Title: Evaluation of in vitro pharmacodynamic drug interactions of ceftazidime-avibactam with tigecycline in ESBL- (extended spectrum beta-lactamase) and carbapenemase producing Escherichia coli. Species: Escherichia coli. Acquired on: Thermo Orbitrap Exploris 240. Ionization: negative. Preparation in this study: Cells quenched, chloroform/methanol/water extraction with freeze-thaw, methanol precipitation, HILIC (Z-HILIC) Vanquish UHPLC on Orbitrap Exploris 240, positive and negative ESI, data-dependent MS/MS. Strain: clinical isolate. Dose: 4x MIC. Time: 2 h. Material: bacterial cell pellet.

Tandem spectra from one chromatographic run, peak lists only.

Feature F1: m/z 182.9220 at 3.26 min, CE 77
{"msms": [[83.0253, 100], [114.9202, 13], [138.9666, 9], [182.9224, 21]]}

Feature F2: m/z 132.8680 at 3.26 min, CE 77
{"msms": [[65.0145, 1], [132.8681, 100]]}

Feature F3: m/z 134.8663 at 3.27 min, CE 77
{"msms": [[99.9259, 1], [134.8657, 100]]}

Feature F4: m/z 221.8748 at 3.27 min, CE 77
{"msms": [[61.9884, 28], [68.9486, 7], [123.9022, 100], [159.8871, 22]]}

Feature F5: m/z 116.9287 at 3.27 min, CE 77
{"msms": [[71.0503, 11], [99.9262, 41], [116.9287, 100]]}

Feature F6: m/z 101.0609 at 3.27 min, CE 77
{"msms": [[70.9285, 12], [101.0610, 100]]}

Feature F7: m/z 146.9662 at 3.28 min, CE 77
{"msms": [[61.9885, 100]]}

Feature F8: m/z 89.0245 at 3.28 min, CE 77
{"msms": [[43.0191, 34], [50.0725, 18], [89.0243, 100]]}

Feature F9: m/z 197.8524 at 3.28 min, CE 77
{"msms": [[45.2336, 12], [61.9885, 100], [95.4034, 16], [96.0278, 12], [101.0278, 15]]}

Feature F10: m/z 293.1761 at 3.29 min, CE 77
{"msms": [[71.0142, 5], [192.1162, 6], [220.1471, 47], [221.1549, 100], [236.1055, 64], [274.8831, 7]]}

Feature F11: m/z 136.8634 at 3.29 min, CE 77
{"msms": [[59.0139, 4], [136.8631, 100]]}

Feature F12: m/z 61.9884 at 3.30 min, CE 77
{"msms": [[45.9935, 7], [61.9885, 100]]}

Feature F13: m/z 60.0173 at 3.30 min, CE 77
{"msms": [[60.0173, 100]]}

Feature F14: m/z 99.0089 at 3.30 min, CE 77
{"msms": [[55.0191, 91], [99.0089, 100]]}

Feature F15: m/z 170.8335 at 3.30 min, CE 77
{"msms": [[42.6315, 14], [44.7023, 14], [51.0970, 20], [76.9704, 44], [83.9287, 17], [103.1750, 16], [154.9479, 100]]}

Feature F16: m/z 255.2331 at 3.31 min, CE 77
{"msms": [[127.9371, 1], [255.2331, 100]]}

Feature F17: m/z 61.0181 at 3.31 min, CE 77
{"msms": [[61.0182, 100]]}

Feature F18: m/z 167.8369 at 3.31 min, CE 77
{"msms": [[132.8681, 100], [167.8369, 12]]}

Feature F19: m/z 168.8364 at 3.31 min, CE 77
{"msms": [[44.0318, 18], [45.0190, 18], [45.9430, 20], [46.0053, 19], [50.0303, 18], [59.9810, 17], [60.0394, 18], [62.0657, 19], [63.9337, 19], [65.0122, 18], [65.9971, 17], [67.0027, 15], [84.9699, 16], [114.9543, 20], [124.1018, 16], [128.0221, 15], [140.8596, 15], [151.8288, 19], [159.9929, 20], [168.8366, 100]]}

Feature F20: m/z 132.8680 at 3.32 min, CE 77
{"msms": [[65.0146, 1], [101.9176, 1], [132.8680, 100]]}

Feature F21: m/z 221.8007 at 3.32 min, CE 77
{"msms": [[61.9885, 9], [123.9022, 100], [159.8878, 11], [221.8019, 11]]}

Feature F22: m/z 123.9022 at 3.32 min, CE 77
{"msms": [[41.0147, 15], [49.0078, 5], [82.0302, 7], [82.0412, 13], [123.9023, 100]]}

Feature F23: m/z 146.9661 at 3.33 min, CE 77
{"msms": [[45.9935, 5], [61.9885, 100]]}

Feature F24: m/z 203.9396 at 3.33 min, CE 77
{"msms": [[53.7696, 12], [60.8356, 11], [72.3566, 12], [74.1248, 12], [92.3378, 12], [94.0915, 13], [106.0415, 100], [136.8051, 13]]}

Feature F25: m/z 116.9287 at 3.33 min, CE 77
{"msms": [[59.0140, 3], [71.0504, 11], [99.9261, 32], [116.9288, 100]]}

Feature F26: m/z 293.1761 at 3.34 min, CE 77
{"msms": [[71.0141, 6], [192.1161, 8], [220.1471, 50], [221.1549, 100], [236.1056, 63], [274.8812, 9], [293.1802, 4]]}

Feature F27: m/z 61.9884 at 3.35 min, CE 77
{"msms": [[45.9935, 7], [61.9885, 100]]}

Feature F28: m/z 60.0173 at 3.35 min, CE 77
{"msms": [[59.9856, 1], [60.0173, 100]]}

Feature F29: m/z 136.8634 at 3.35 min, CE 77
{"msms": [[59.0138, 3], [63.9872, 2], [92.9771, 3], [94.9806, 2], [106.9684, 2], [136.8631, 100]]}

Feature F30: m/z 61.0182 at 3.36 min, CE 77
{"msms": [[61.0182, 100]]}

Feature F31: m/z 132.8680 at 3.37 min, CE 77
{"msms": [[65.0147, 1], [85.8872, 1], [132.8680, 100]]}

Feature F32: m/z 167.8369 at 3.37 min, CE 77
{"msms": [[132.8681, 100], [167.8374, 13]]}

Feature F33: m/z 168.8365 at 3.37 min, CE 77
{"msms": [[46.8356, 25], [83.6238, 25], [105.3084, 25], [115.0584, 28], [119.6310, 23], [149.7031, 22], [168.8369, 100]]}

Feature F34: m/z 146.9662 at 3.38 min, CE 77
{"msms": [[45.9936, 6], [61.9885, 100]]}

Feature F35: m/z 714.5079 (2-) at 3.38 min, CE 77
{"msms": [[253.2173, 100], [281.2483, 53]]}

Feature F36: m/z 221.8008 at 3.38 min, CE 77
{"msms": [[61.9884, 14], [123.9023, 100], [159.8872, 9], [221.8011, 16]]}

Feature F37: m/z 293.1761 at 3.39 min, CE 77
{"msms": [[192.1164, 7], [193.1602, 5], [220.1469, 45], [221.1548, 100], [236.1056, 59], [274.8811, 8], [293.1796, 4]]}

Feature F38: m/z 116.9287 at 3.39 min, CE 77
{"msms": [[71.0503, 6], [99.9259, 34], [116.9288, 100]]}

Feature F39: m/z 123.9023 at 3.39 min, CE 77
{"msms": [[41.0146, 21], [61.0822, 5], [82.0413, 7], [123.9023, 100]]}

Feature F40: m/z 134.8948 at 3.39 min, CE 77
{"msms": [[99.9259, 12], [134.8944, 100]]}

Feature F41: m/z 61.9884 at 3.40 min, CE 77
{"msms": [[45.9935, 7], [61.9885, 100]]}

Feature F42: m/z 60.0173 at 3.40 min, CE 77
{"msms": [[60.0173, 100]]}

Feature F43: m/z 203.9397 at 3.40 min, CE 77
{"msms": [[46.0446, 9], [106.0413, 100], [128.9784, 8], [168.0085, 8]]}

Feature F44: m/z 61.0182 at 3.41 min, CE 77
{"msms": [[61.0182, 100]]}

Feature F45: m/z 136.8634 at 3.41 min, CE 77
{"msms": [[59.0140, 2], [92.9770, 2], [136.8630, 100]]}

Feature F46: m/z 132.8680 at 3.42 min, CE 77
{"msms": [[93.8964, 1], [132.8681, 100]]}

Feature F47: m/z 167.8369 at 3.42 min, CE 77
{"msms": [[132.8681, 100], [167.8367, 13]]}

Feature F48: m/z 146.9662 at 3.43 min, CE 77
{"msms": [[45.9936, 6], [61.9885, 100]]}

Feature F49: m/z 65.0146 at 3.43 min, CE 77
{"msms": [[64.0067, 3], [65.0146, 100]]}

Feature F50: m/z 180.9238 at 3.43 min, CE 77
{"msms": [[59.0141, 9], [83.0252, 100], [92.9774, 12], [112.9228, 11], [180.9239, 19]]}

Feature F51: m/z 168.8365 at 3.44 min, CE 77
{"msms": [[40.4622, 29], [47.8276, 28], [61.7381, 31], [107.7022, 30], [108.0062, 28], [128.5626, 29], [168.8368, 100]]}

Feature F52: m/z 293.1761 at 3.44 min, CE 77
{"msms": [[71.0143, 6], [192.1165, 4], [220.1471, 47], [221.1550, 100], [236.1055, 66], [274.8814, 7]]}

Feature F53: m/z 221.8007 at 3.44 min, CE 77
{"msms": [[61.9886, 21], [123.9021, 100], [159.8875, 17], [221.8001, 8]]}

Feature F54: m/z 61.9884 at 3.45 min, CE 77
{"msms": [[45.9935, 7], [61.9885, 100]]}

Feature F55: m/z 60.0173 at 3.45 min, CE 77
{"msms": [[60.0173, 100]]}

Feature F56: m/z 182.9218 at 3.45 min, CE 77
{"msms": [[43.6808, 7], [83.0253, 100], [114.9208, 9], [157.2555, 7], [161.7257, 8], [182.9222, 8]]}

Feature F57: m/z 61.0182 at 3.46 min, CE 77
{"msms": [[61.0182, 100]]}

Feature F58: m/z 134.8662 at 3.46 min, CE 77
{"msms": [[99.9263, 1], [134.8656, 100]]}

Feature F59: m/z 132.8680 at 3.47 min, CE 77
{"msms": [[65.0145, 1], [78.9455, 1], [92.0249, 1], [132.8681, 100]]}

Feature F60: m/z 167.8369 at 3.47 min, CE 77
{"msms": [[132.8681, 100], [167.8371, 22]]}

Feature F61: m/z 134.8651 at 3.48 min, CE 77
{"msms": [[53.9148, 1], [99.9258, 1], [134.8657, 100]]}

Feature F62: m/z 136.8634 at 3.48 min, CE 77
{"msms": [[58.9289, 2], [59.0139, 3], [92.9776, 3], [99.9267, 3], [136.8631, 100]]}

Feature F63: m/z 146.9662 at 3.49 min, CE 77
{"msms": [[45.9935, 5], [61.9885, 100]]}
